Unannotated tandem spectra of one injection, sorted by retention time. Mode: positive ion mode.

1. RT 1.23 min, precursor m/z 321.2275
[319.2285: 71, 293.8041: 55, 264.2764: 61, 258.9958: 91, 246.0710: 74, 245.1259: 63, 244.9701: 108, 243.9742: 50, 242.9860: 140, 241.9860: 82, 240.9873: 396, 200.9635: 50, 184.9937: 80, 180.9843: 207, 165.0553: 63, 164.9670: 175, 163.9576: 66, 162.9727: 999, 160.1344: 54, 149.9376: 61, 134.9764: 72, 128.9612: 62]

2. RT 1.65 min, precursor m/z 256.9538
[241.0515: 86, 239.1701: 71, 239.0347: 71, 219.1149: 82, 207.1767: 126, 196.9547: 208, 185.0967: 67, 185.0236: 85, 181.0116: 67, 180.9594: 111, 179.0647: 73, 178.9433: 999, 167.9112: 79, 162.9701: 196, 152.9710: 80, 150.9449: 76, 149.1345: 83, 138.9690: 76, 134.9546: 517, 116.9108: 71, 107.9971: 95, 101.9432: 76]

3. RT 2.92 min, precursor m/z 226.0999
[226.1027: 999, 224.1261: 100, 209.1234: 125, 207.1347: 143, 207.0987: 135, 195.0280: 93, 192.0610: 92, 188.0383: 107, 184.9586: 115, 178.0857: 95, 167.0422: 98, 162.0138: 103, 158.0482: 90, 151.1563: 85, 143.9520: 88, 139.0394: 92, 136.0423: 98, 119.0830: 90, 109.1003: 128, 102.9384: 85, 95.0852: 87, 95.0463: 95]

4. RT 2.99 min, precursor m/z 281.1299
[281.1340: 999, 279.1194: 112, 263.1624: 110, 262.1454: 135, 255.1895: 81, 234.1971: 135, 223.0894: 129, 211.0411: 84, 197.1247: 87, 193.0742: 101, 190.0879: 84, 181.0580: 91, 179.1071: 138, 163.0108: 87, 143.0839: 94, 139.0416: 83, 133.0615: 83, 131.0837: 143, 130.0822: 92, 128.0584: 100, 115.0565: 81, 91.0510: 87]

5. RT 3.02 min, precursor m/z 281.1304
[281.1343: 999, 279.1532: 104, 279.1165: 51, 263.1646: 40, 252.1307: 40, 243.0487: 41, 241.1998: 44, 239.0879: 42, 227.1400: 40, 213.1051: 41, 209.0808: 46, 209.0643: 44, 205.1246: 43, 201.1281: 41, 201.0454: 61, 196.1258: 41, 191.1057: 61, 162.9715: 43, 151.0780: 42, 131.0866: 76, 129.9688: 43, 68.0873: 50]

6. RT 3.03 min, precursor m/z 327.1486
[325.1947: 743, 309.1925: 606, 294.2274: 487, 289.1811: 999, 289.0642: 504, 285.2870: 538, 284.2285: 444, 251.1285: 453, 249.1425: 461, 233.1564: 495, 226.0813: 453, 215.1088: 478, 189.1288: 495, 187.1136: 453, 181.0865: 504, 163.0748: 435, 163.0693: 453, 157.1038: 435, 145.1027: 512, 135.0752: 495, 123.0806: 478, 105.0696: 478]

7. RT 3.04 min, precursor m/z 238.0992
[238.1030: 999, 219.1739: 48, 219.1151: 48, 213.0814: 47, 208.0938: 55, 201.1357: 58, 198.0791: 47, 195.0986: 100, 188.0601: 48, 183.0986: 66, 177.0529: 107, 175.0761: 62, 165.0989: 55, 164.0803: 52, 162.9697: 75, 160.0262: 55, 155.0722: 49, 140.9753: 53, 139.1145: 56, 134.9788: 58, 132.0991: 50, 111.0810: 86]

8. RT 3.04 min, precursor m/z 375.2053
[375.2104: 999, 373.1961: 509, 357.2026: 86, 357.1901: 101, 343.1771: 68, 342.1742: 73, 339.1987: 78, 329.1854: 73, 253.0924: 80, 213.0616: 69, 209.1258: 97, 205.1527: 66, 183.1118: 71, 179.0408: 66, 175.0708: 106, 172.0764: 68, 167.0740: 67, 161.0931: 105, 159.0783: 83, 159.0332: 72, 128.0721: 66, 105.0671: 72]

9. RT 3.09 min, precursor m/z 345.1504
[345.1524: 999, 343.1459: 58, 295.0370: 32, 293.1051: 38, 289.0844: 34, 279.0988: 35, 269.1339: 434, 268.1119: 36, 265.1815: 35, 259.1303: 43, 247.1681: 43, 246.0431: 38, 231.0916: 36, 218.1052: 43, 217.1034: 56, 189.1279: 32, 189.0959: 35, 175.1155: 34, 173.0784: 116, 172.0821: 46, 157.1037: 50, 155.0695: 143]

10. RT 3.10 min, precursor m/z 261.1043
[261.1078: 999, 259.1299: 362, 245.1465: 309, 243.0393: 180, 241.1255: 211, 223.1647: 186, 191.1432: 189, 185.0885: 255, 182.0585: 170, 181.1203: 570, 176.0544: 180, 167.0662: 176, 164.9301: 189, 151.0325: 167, 150.9605: 211, 147.1001: 334, 143.1056: 268, 129.0892: 375, 119.0830: 359, 111.0506: 214, 101.0572: 384, 71.8935: 173]

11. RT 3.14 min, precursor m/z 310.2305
[293.2246: 265, 292.2253: 999, 233.1179: 242, 223.1369: 323, 222.1568: 215, 213.0932: 208, 210.1499: 307, 201.1264: 381, 191.1469: 396, 182.1469: 288, 173.1281: 246, 166.1238: 242, 165.0910: 211, 159.0798: 334, 155.1116: 223, 151.0732: 304, 135.0873: 265, 133.0998: 288, 124.0850: 219, 121.0603: 211, 118.0657: 215, 90.9751: 227]

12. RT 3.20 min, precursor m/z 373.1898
[371.1756: 118, 361.1144: 97, 358.2159: 97, 357.2007: 115, 331.0769: 121, 315.1888: 131, 295.0919: 85, 289.1828: 85, 233.0992: 85, 223.1432: 92, 214.1496: 95, 209.1086: 124, 197.9923: 85, 192.1364: 999, 185.1247: 134, 178.1072: 86, 173.1327: 125, 151.1074: 100, 147.1184: 87, 131.0820: 130, 119.0492: 170, 92.0548: 85]

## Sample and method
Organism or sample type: Cyanobacteria
Instrument: maXis
Study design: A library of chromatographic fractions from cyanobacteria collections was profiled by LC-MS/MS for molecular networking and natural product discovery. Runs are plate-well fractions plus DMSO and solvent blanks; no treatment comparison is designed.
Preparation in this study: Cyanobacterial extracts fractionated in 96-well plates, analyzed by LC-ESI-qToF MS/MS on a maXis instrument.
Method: LC-ESI-qToF MS/MS, maXis
Title: Cyanobacteria
